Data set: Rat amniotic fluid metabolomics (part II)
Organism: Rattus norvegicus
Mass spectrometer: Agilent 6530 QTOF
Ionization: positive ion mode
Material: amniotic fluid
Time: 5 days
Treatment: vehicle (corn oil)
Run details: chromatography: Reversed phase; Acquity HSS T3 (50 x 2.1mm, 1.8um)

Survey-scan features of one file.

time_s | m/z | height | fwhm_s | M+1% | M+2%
293 | 190.050 | 5.4e3 | 11 | - | -
293 | 143.032 | 2.3e3 | 12 | - | -
295 | 229.065 | 5.0e3 | 4 | - | -
295 | 194.117 | 3.8e3 | 49 | - | -
296 | 174.055 | 3.9e3 | 5 | - | -
297 | 157.056 | 2.3e3 | 9 | - | -
299 | 136.544 | 3.4e3 | 9 | - | -
299 | 234.134 | 1.3e4 | 8 | 15 | -
299 | 256.116 | 6.9e3 | 8 | 13 | -
299 | 157.059 | 3.6e3 | 9 | 14 | -
300 | 281.100 | 8.6e3 | 5 | 17 | -
300 | 241.109 | 2.7e3 | 5 | - | -
301 | 277.134 | 3.4e3 | 5 | - | -
301 | 158.996 | 2.3e3 | 7 | - | -
302 | 166.086 | 4.5e3 | 17 | - | -
302 | 143.998 | 2.9e3 | 9 | - | -
303 | 232.120 | 2.4e3 | 4 | - | -
304 | 329.111 | 8.6e3 | 8 | 19 | 15
304 | 132.004 | 3.3e3 | 94 | - | -
304 | 158.998 | 2.3e3 | 62 | - | -
307 | 126.984 | 6.9e3 | 94 | - | -
309 | 259.089 | 3.8e3 | 3 | - | -
311 | 129.988 | 3.1e3 | 13 | - | -
311 | 97.976 | 2.7e3 | 2 | - | -
311 | 159.007 | 2.5e3 | 16 | - | -
312 | 166.095 | 2.2e3 | 17 | - | -
313 | 211.152 | 3.6e3 | 5 | - | -
313 | 262.133 | 2.2e3 | 5 | - | -
314 | 261.134 | 8.2e3 | 5 | - | -
317 | 93.055 | 7.0e3 | 8 | 7 | -
317 | 140.171 | 2.4e3 | 8 | - | -
318 | 120.054 | 1.1e4 | 8 | - | -
318 | 273.076 | 4.6e3 | 8 | - | -
319 | 274.082 | 2.4e3 | 8 | - | -
319 | 138.063 | 1.3e4 | 9 | - | -
323 | 72.083 | 2.7e3 | 138 | - | -
323 | 132.103 | 1.1e4 | 221 | - | -
324 | 126.992 | 6.9e3 | 19 | - | -
324 | 185.002 | 2.2e3 | 10 | - | -
325 | 194.126 | 3.7e3 | 19 | - | -
